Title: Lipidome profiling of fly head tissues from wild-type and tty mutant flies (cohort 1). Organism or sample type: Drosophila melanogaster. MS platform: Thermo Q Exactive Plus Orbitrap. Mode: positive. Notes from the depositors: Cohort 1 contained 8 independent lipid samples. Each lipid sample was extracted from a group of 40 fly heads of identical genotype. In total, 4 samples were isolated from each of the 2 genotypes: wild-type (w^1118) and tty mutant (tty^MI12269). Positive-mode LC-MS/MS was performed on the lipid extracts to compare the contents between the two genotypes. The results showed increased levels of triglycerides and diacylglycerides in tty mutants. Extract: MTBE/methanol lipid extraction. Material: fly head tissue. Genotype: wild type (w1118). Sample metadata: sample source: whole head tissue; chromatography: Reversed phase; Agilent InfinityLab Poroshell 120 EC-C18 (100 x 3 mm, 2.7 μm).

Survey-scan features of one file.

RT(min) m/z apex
12.34 704.397 2.6e5
12.34 816.574 1.7e5
12.34 814.542 1.3e5
12.34 879.497 1.0e5
12.34 379.318 9.8e4
12.34 366.264 6.7e4
12.34 538.483 6.6e4
12.35 724.489 4.5e5
12.35 793.499 4.4e5
12.35 544.457 3.1e5
12.35 587.503 2.4e5
12.35 744.433 2.0e5
12.35 808.499 1.7e5
12.35 865.563 1.4e5
12.35 861.595 1.2e5
12.35 460.400 1.2e5
12.35 411.326 1.2e5
12.35 782.532 1.2e5
12.35 736.502 1.1e5
12.35 767.563 8.0e4
12.35 656.426 7.5e4
12.35 1012.641 7.1e4
12.35 822.468 6.9e4
12.35 619.481 6.8e4
12.35 451.361 6.5e4
12.35 834.568 6.3e4
12.35 800.562 6.2e4
12.35 724.923 5.9e4
12.35 312.253 5.4e4
12.35 700.536 5.4e4
12.36 387.347 2.9e5
12.36 804.538 2.8e5
12.36 712.491 2.1e5
12.36 310.201 6.7e4
12.36 572.489 6.7e4
12.36 582.207 5.9e4
12.36 409.329 2.0e5
12.36 818.545 1.7e5
12.36 366.139 7.4e4
12.36 437.362 7.1e4
12.36 623.448 6.7e4
12.36 588.554 5.6e4
12.37 766.560 1.6e5
12.37 723.919 1.5e5
12.37 705.401 1.1e5
12.37 359.352 1.1e5
12.37 343.320 7.1e4
12.37 936.653 5.7e4
12.38 805.542 1.4e5
12.38 642.436 1.3e5
12.38 771.536 8.0e4
12.38 874.492 5.5e4
12.39 838.520 3.8e5
12.39 833.565 1.3e5
12.39 732.518 1.1e5
12.39 309.315 7.6e4
12.39 410.332 5.0e4
12.40 772.549 4.6e5
12.40 797.939 3.5e5
12.40 622.444 1.5e5
12.40 753.526 1.2e5
12.40 508.427 1.1e5
12.40 388.350 9.5e4
12.40 588.507 8.8e4
12.40 310.310 6.6e4
12.40 618.486 6.5e4
12.40 862.599 6.4e4
12.40 555.345 6.1e4
12.40 759.458 5.2e4
12.40 745.940 5.0e4
12.41 772.514 3.1e5
12.41 524.408 3.0e5
12.41 395.331 2.1e5
12.41 450.358 1.7e5
12.41 690.552 1.6e5
12.41 432.405 1.5e5
12.41 722.533 1.4e5
12.41 587.551 1.3e5
12.41 770.533 1.2e5
12.41 692.512 1.2e5
12.41 873.490 1.1e5
12.41 777.547 8.0e4
12.41 437.346 7.5e4
12.41 352.306 6.0e4
12.41 357.336 5.7e4
12.42 689.494 1.5e5
12.42 477.369 8.5e4
12.42 613.470 8.5e4
12.42 653.463 6.5e4
12.42 316.321 6.3e4
12.42 522.443 6.2e4
12.42 684.460 5.5e4
12.42 573.430 1.9e5
12.42 704.899 1.9e5
12.42 443.352 1.9e5
12.43 381.373 9.2e4
12.43 466.380 6.3e4
12.44 421.322 3.6e5
12.44 521.440 3.3e5
12.44 578.513 1.1e5
12.44 457.272 7.0e4
12.45 840.560 2.9e5
12.45 823.533 2.0e5
12.45 847.603 1.5e5
12.45 644.398 8.4e4
12.45 326.342 8.0e4
12.45 640.587 7.7e4
12.45 442.425 7.4e4
12.45 486.452 6.2e4
12.46 563.503 3.1e5
12.46 906.607 2.3e5
12.46 649.491 1.7e5
12.46 575.550 1.4e5
12.46 830.576 1.1e5
12.46 625.384 7.7e4
12.46 376.378 7.6e4
12.46 834.622 7.4e4
12.46 723.536 6.9e4
12.46 901.345 6.2e4
12.47 752.523 2.5e5
12.47 831.558 2.3e5
12.47 602.858 1.3e5
12.47 686.888 9.5e4
12.47 634.390 9.4e4
12.47 834.593 7.8e4
12.47 547.520 4.9e4
12.48 762.493 1.5e5
12.48 887.612 1.1e5
12.48 778.559 1.1e5
12.48 918.372 7.8e4
12.48 452.446 7.5e4
12.48 848.607 5.9e4
12.48 306.264 5.5e4
12.48 364.357 5.4e4
12.49 430.389 2.5e5
12.49 793.578 1.7e5
12.49 364.233 1.3e5
12.49 395.352 8.8e4
12.49 365.341 8.5e4
12.49 542.442 7.6e4
12.49 324.217 5.3e4
12.49 643.395 5.1e5
12.49 478.368 2.5e5
12.49 554.342 1.1e5
12.49 571.476 6.8e4
12.49 444.355 6.2e4
12.49 579.293 5.4e4
12.49 963.673 5.1e4
12.50 830.554 4.4e5
12.50 688.491 3.5e5
12.50 633.888 1.1e5
12.50 652.513 9.1e4
12.50 616.478 8.3e4
12.50 832.560 6.6e4
12.50 589.948 6.6e4
12.50 734.533 6.2e4
12.50 653.884 5.6e4
12.51 737.439 1.2e5
12.51 759.536 1.1e5
12.51 848.638 6.5e4
12.51 397.368 6.1e4
12.51 705.906 5.8e4
12.51 566.913 5.1e4
12.52 736.435 2.2e5
12.52 715.922 1.6e5
12.52 905.512 7.9e4
12.52 473.439 6.9e4
12.53 689.539 3.7e5
12.53 885.536 3.3e5
12.53 626.216 2.2e5
12.53 570.473 1.6e5
12.53 758.579 1.4e5
12.53 431.262 5.9e4
12.53 400.254 5.6e4
12.53 594.473 5.6e4
12.54 696.901 4.0e5
12.54 758.533 2.0e5
12.54 648.460 1.7e5
12.54 352.357 1.7e5
12.54 907.610 1.0e5
12.54 671.529 8.9e4
12.54 431.392 6.7e4
12.54 366.139 6.4e4
12.54 420.295 5.1e4
12.55 767.552 1.4e5
12.55 395.388 1.2e5
12.55 900.507 7.9e4
12.55 576.554 7.2e4
12.55 860.584 6.2e4
12.55 755.556 1.6e5
12.55 882.587 1.5e5
12.55 499.419 1.5e5
12.55 799.567 1.1e5
12.55 686.182 8.1e4
12.55 464.293 5.7e4
12.55 787.619 5.5e4
12.56 696.400 4.8e5
12.56 760.591 4.0e5
12.56 354.345 3.9e5
12.56 864.536 1.8e5
